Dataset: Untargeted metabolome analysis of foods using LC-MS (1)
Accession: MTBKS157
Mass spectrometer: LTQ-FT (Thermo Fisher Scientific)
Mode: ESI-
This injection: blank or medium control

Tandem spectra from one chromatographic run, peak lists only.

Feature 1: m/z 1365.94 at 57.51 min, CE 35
peakList = [(1264.45, 89), (1348.14, 100)]

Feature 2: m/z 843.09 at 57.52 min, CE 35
peakList = [(253.42, 24), (516.35, 26), (631.26, 66), (685.50, 42), (705.71, 24), (778.53, 18), (796.61, 40), (798.89, 100), (804.92, 14), (807.23, 20), (824.84, 20), (843.44, 11)]

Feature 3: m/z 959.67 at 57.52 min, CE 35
peakList = [(619.42, 21), (858.35, 100), (909.78, 7), (915.84, 18), (923.42, 11), (937.63, 80), (941.49, 60), (951.26, 29)]

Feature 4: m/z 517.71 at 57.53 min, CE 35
peakList = [(214.82, 7), (231.04, 7), (232.82, 10), (279.06, 31), (281.05, 4), (369.24, 20), (402.80, 6), (405.56, 5), (410.32, 24), (429.34, 18), (433.69, 4), (437.73, 5), (446.39, 7), (459.29, 5), (463.35, 6), (466.92, 5), (471.53, 100), (472.32, 8), (473.50, 38), (476.41, 9), (478.20, 13), (482.33, 26), (485.33, 11), (487.47, 10), (489.89, 22), (493.47, 9), (495.44, 3), (498.98, 43), (499.98, 49), (500.67, 8), (508.90, 13)]

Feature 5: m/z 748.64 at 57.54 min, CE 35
peakList = [(372.29, 11), (388.23, 28), (460.25, 13), (572.96, 16), (574.39, 25), (597.04, 43), (656.17, 83), (666.08, 8), (680.39, 44), (685.30, 23), (686.88, 13), (702.07, 100), (703.44, 43), (705.15, 12), (711.58, 75), (716.03, 30), (716.68, 18), (718.04, 14)]

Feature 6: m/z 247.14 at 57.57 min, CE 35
peakList = [(229.12, 100), (231.17, 1)]

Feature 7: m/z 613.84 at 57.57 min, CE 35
peakList = [(316.86, 19), (363.82, 24), (441.68, 13), (457.00, 18), (458.27, 9), (459.03, 12), (477.08, 10), (483.36, 10), (509.30, 5), (524.05, 10), (560.13, 9), (562.43, 21), (566.98, 7), (568.22, 100), (570.53, 17), (577.06, 26), (595.07, 32), (595.90, 39), (596.92, 51), (613.85, 16)]

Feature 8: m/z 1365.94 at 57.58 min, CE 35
peakList = [(1366.07, 100)]

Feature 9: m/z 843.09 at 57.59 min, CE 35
peakList = [(513.73, 43), (539.30, 15), (589.85, 51), (604.29, 26), (622.35, 50), (628.12, 45), (697.29, 18), (711.54, 40), (721.39, 9), (758.55, 30), (770.99, 45), (806.80, 100), (823.32, 9), (824.00, 12), (824.94, 84), (826.50, 45)]

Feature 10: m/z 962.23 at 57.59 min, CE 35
peakList = [(893.14, 53), (945.08, 50), (950.23, 100), (962.18, 27)]

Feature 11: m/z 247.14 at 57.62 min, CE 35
peakList = [(229.21, 100), (231.19, 3)]

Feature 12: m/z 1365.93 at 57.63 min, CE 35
peakList = [(1366.09, 100)]

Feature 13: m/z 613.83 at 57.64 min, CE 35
peakList = [(259.19, 16), (343.09, 32), (471.93, 24), (478.00, 45), (484.96, 66), (500.34, 30), (515.06, 23), (520.27, 19), (521.19, 47), (526.68, 23), (538.39, 42), (543.11, 9), (545.65, 92), (552.87, 18), (566.97, 21), (568.07, 36), (570.30, 66), (577.55, 24), (585.38, 11), (595.78, 100), (599.54, 96)]

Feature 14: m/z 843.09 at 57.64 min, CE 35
peakList = [(379.18, 45), (491.35, 9), (623.26, 6), (741.47, 4), (754.97, 10), (760.26, 10), (764.06, 7), (766.79, 12), (770.23, 8), (795.74, 7), (807.19, 6), (811.89, 25), (824.29, 100), (825.06, 43)]

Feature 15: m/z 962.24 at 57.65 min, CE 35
peakList = [(831.54, 8), (850.26, 9), (852.21, 20), (872.38, 4), (911.64, 8), (917.56, 12), (930.66, 100), (938.77, 7), (943.39, 27), (944.85, 21)]

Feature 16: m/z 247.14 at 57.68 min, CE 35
peakList = [(229.14, 100), (231.17, 3)]

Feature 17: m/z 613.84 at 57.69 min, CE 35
peakList = [(314.32, 19), (391.14, 10), (421.01, 17), (429.09, 17), (468.50, 56), (491.40, 6), (517.95, 17), (534.77, 38), (542.00, 25), (545.16, 9), (546.11, 11), (550.45, 11), (566.96, 25), (568.59, 51), (569.34, 100), (571.37, 16), (578.00, 18), (582.63, 12), (586.99, 21), (595.76, 52), (597.32, 9)]

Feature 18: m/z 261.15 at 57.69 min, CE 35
peakList = [(214.90, 5), (217.06, 2), (225.11, 1), (243.13, 100), (243.98, 2), (245.13, 2)]

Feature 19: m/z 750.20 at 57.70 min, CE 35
peakList = [(577.38, 19), (647.50, 79), (653.80, 24), (664.82, 52), (703.75, 12), (713.73, 100), (731.71, 58), (732.61, 63), (741.40, 42)]

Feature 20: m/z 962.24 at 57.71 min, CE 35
peakList = [(850.56, 48), (916.61, 14), (919.01, 32), (921.61, 100), (926.50, 35), (929.89, 48)]

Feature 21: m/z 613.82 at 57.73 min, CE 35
peakList = [(216.93, 23), (292.23, 14), (311.42, 9), (357.74, 10), (399.18, 4), (417.60, 21), (471.19, 11), (477.53, 18), (485.21, 10), (497.33, 14), (509.27, 9), (532.11, 13), (539.03, 44), (542.15, 22), (553.32, 24), (558.48, 16), (567.37, 77), (568.20, 48), (569.37, 49), (570.09, 11), (577.92, 22), (579.69, 10), (590.56, 21), (593.04, 32), (595.73, 100), (596.52, 19), (599.13, 26)]

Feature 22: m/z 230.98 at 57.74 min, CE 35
peakList = [(75.63, 3), (92.93, 6), (109.03, 7), (112.97, 14), (128.93, 4), (139.00, 7), (144.89, 9), (149.06, 2), (151.15, 5), (169.40, 7), (171.13, 20), (181.22, 17), (184.94, 33), (187.01, 30), (189.17, 7), (194.89, 12), (202.81, 12), (211.10, 14), (213.15, 100), (214.26, 21), (214.99, 13)]

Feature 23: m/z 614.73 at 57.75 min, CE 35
peakList = [(360.89, 8), (383.31, 16), (427.03, 8), (453.08, 29), (460.96, 20), (466.36, 7), (467.12, 15), (480.83, 16), (519.15, 100), (523.15, 7), (527.89, 13), (534.13, 16), (545.36, 23), (546.76, 26), (568.09, 36), (569.02, 65), (569.69, 15), (570.92, 60), (579.24, 32), (582.18, 16), (588.06, 77), (591.96, 49), (597.04, 82), (597.78, 27), (600.78, 19), (615.13, 12)]

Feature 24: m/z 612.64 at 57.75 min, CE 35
peakList = [(184.95, 11), (238.11, 13), (292.64, 7), (422.53, 18), (480.04, 58), (485.11, 5), (510.20, 19), (513.04, 8), (516.00, 8), (521.01, 9), (528.41, 18), (544.15, 10), (544.81, 14), (547.77, 29), (549.19, 17), (550.87, 23), (551.95, 6), (553.45, 6), (566.04, 27), (566.97, 21), (568.03, 8), (569.29, 32), (573.86, 16), (579.16, 30), (585.20, 12), (593.67, 55), (594.78, 52), (596.00, 19), (597.38, 13), (602.95, 100), (610.48, 4)]

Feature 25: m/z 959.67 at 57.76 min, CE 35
peakList = [(645.77, 37), (745.95, 12), (848.85, 6), (851.04, 12), (869.07, 10), (871.18, 21), (879.51, 18), (895.82, 10), (900.61, 20), (941.05, 100)]

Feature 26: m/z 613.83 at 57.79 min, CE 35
peakList = [(246.31, 12), (274.91, 17), (278.28, 21), (281.22, 14), (302.25, 17), (343.86, 18), (345.12, 29), (441.08, 33), (475.23, 10), (517.87, 26), (541.60, 12), (546.25, 30), (554.25, 14), (559.43, 15), (566.66, 49), (568.07, 13), (569.92, 69), (574.26, 15), (576.38, 6), (588.83, 42), (590.34, 28), (595.13, 81), (596.12, 100), (597.33, 59), (602.80, 40)]

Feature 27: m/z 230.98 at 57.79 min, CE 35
peakList = [(149.02, 3), (151.23, 4), (160.93, 2), (169.97, 6), (171.17, 13), (184.41, 6), (185.33, 3), (187.17, 11), (188.20, 2), (190.95, 3), (193.15, 4), (194.65, 14), (199.08, 9), (201.02, 2), (202.92, 12), (212.27, 24), (213.11, 100), (214.18, 27), (215.18, 14), (230.81, 2)]

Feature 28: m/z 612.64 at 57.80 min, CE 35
peakList = [(233.09, 13), (244.71, 18), (292.05, 76), (318.25, 30), (347.21, 31), (445.31, 28), (455.77, 30), (472.90, 28), (481.35, 20), (498.25, 64), (520.28, 52), (522.81, 21), (524.37, 28), (540.09, 73), (544.11, 15), (549.47, 35), (566.33, 73), (567.83, 32), (569.45, 21), (570.87, 47), (585.29, 66), (591.90, 17), (593.94, 42), (594.83, 100), (603.84, 57), (608.94, 51)]

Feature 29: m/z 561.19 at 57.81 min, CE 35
peakList = [(339.94, 6), (350.01, 2), (360.96, 11), (416.04, 3), (431.09, 6), (465.23, 5), (466.13, 5), (471.92, 17), (475.38, 11), (486.70, 4), (497.40, 8), (499.54, 29), (500.87, 21), (501.54, 5), (514.65, 19), (517.08, 9), (518.12, 14), (519.22, 4), (526.14, 8), (534.18, 10), (535.95, 7), (540.42, 7), (541.96, 7), (543.31, 100)]

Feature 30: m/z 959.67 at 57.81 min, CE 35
peakList = [(707.34, 31), (900.55, 29), (913.36, 55), (918.19, 100), (940.75, 19)]

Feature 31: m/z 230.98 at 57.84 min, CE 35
peakList = [(74.52, 3), (77.01, 3), (93.05, 2), (93.93, 3), (94.87, 5), (130.00, 3), (144.91, 2), (155.36, 2), (167.13, 4), (168.18, 3), (169.08, 8), (181.11, 1), (183.95, 2), (185.02, 4), (186.55, 10), (187.35, 3), (195.09, 1), (213.12, 100), (214.57, 9), (215.22, 3)]

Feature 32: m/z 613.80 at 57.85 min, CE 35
peakList = [(447.50, 30), (559.30, 100), (591.75, 28)]

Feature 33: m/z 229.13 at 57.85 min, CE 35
peakList = [(70.80, 3), (74.83, 6), (76.74, 3), (92.92, 16), (112.88, 4), (115.01, 5), (117.21, 2), (128.92, 7), (143.22, 2), (148.24, 2), (151.29, 2), (156.90, 3), (167.11, 8), (169.04, 68), (171.05, 3), (175.01, 1), (180.89, 7), (183.17, 21), (185.04, 91), (187.23, 7), (193.04, 6), (194.88, 2), (198.80, 1), (201.16, 3), (202.03, 4), (209.13, 6), (211.10, 99), (213.13, 100), (229.24, 3)]

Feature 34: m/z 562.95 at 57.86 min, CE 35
peakList = [(214.95, 30), (303.21, 7), (376.67, 19), (438.45, 34), (454.37, 24), (460.27, 32), (467.48, 20), (474.26, 25), (475.28, 25), (479.20, 18), (480.54, 8), (495.34, 16), (506.99, 4), (516.57, 98), (517.25, 85), (518.85, 32), (526.84, 6), (531.29, 68), (533.42, 25), (543.05, 22), (544.85, 100), (545.49, 49), (548.29, 34), (553.41, 36)]

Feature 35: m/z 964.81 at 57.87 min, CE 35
peakList = [(410.03, 12), (827.14, 100), (827.85, 34), (868.58, 12), (882.11, 6), (899.97, 13), (901.23, 48), (929.26, 11), (937.35, 24), (946.84, 57)]

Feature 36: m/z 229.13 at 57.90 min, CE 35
peakList = [(70.88, 1), (74.70, 18), (92.94, 13), (113.05, 11), (115.07, 3), (129.01, 9), (130.14, 2), (134.79, 2), (138.78, 3), (166.96, 2), (168.18, 4), (169.10, 57), (170.94, 4), (183.01, 19), (185.04, 78), (187.08, 4), (193.10, 8), (201.19, 4), (209.04, 4), (211.09, 82), (212.13, 8), (213.22, 100), (229.16, 3)]

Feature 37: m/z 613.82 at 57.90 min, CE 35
peakList = [(285.69, 12), (311.12, 38), (381.09, 46), (425.16, 39), (432.96, 6), (441.46, 23), (445.29, 12), (481.56, 37), (499.71, 20), (507.23, 12), (508.66, 12), (516.36, 19), (517.29, 33), (523.93, 41), (525.58, 14), (545.81, 43), (547.25, 18), (551.43, 60), (567.73, 94), (569.11, 29), (577.19, 9), (581.23, 8), (590.85, 42), (595.47, 100), (596.16, 8), (599.04, 14)]

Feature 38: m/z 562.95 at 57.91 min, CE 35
peakList = [(311.98, 38), (417.04, 12), (430.43, 17), (446.44, 15), (448.12, 27), (466.92, 13), (473.18, 37), (488.29, 39), (494.21, 30), (499.16, 19), (516.53, 100), (517.21, 62), (519.29, 35), (525.93, 32), (542.59, 17), (543.75, 19), (544.67, 94), (545.72, 24)]

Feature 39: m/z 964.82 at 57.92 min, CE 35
peakList = [(657.20, 36), (858.88, 21), (867.09, 44), (868.29, 59), (877.75, 50), (918.21, 35), (927.89, 100), (946.69, 76), (947.61, 12), (948.60, 72), (950.03, 22)]

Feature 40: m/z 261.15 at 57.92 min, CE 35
peakList = [(217.01, 2), (243.10, 100), (245.16, 5)]
